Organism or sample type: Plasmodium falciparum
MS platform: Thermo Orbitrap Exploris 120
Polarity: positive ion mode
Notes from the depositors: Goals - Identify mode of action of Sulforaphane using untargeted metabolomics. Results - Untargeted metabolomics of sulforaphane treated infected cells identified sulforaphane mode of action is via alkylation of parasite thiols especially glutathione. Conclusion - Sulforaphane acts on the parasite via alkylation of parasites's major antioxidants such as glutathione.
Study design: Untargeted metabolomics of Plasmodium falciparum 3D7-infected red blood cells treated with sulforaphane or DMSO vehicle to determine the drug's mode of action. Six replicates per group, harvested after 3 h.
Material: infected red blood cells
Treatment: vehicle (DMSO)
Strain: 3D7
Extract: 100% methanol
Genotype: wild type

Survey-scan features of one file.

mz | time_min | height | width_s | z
383.204 | 10.82 | 4.0e5 | 11 | -
403.194 | 10.82 | 3.7e5 | 11 | -
265.886 | 10.82 | 3.1e5 | 26 | -
512.140 | 10.82 | 2.8e5 | 10 | -
356.255 | 10.82 | 2.6e5 | 16 | -
826.263 | 10.82 | 2.3e5 | 9 | -
228.099 | 10.84 | 5.6e5 | 11 | -
679.550 | 10.84 | 4.6e5 | 16 | -
228.173 | 10.84 | 4.2e5 | 24 | -
304.114 | 10.84 | 2.7e5 | 14 | -
684.382 | 10.84 | 2.5e5 | 5 | -
132.065 | 10.85 | 1.8e6 | 3 | -
198.089 | 10.85 | 8.9e5 | 15 | -
122.081 | 10.85 | 6.7e5 | 22 | -
541.161 | 10.85 | 4.2e5 | 15 | -
308.072 | 10.85 | 2.8e5 | 12 | -
216.621 | 10.85 | 2.7e5 | 9 | -
307.212 | 10.85 | 2.6e5 | 36 | -
811.669 | 10.85 | 2.6e5 | 15 | -
346.047 | 10.87 | 5.3e5 | 15 | -
386.069 | 10.87 | 2.4e5 | 13 | -
253.065 | 10.87 | 2.3e5 | 10 | -
179.048 | 10.88 | 9.6e5 | 12 | -
233.059 | 10.88 | 6.5e5 | 11 | -
922.259 | 10.88 | 5.4e5 | 15 | 1
291.065 | 10.88 | 3.3e5 | 7 | -
359.193 | 10.88 | 3.3e5 | 12 | -
333.177 | 10.88 | 3.2e5 | 14 | -
435.332 | 10.88 | 3.1e5 | 6 | -
413.745 | 10.88 | 2.9e5 | 18 | 2
314.158 | 10.88 | 2.8e5 | 12 | -
89.071 | 10.90 | 1.6e6 | 8 | -
637.158 | 10.90 | 1.3e6 | 14 | 1
353.193 | 10.90 | 1.0e6 | 14 | 1
306.076 | 10.90 | 7.3e5 | 13 | -
641.318 | 10.90 | 5.1e5 | 10 | -
276.119 | 10.90 | 3.5e5 | 10 | -
684.582 | 10.90 | 3.3e5 | 7 | -
332.069 | 10.90 | 2.4e5 | 14 | -
177.100 | 10.91 | 1.5e6 | 12 | 2
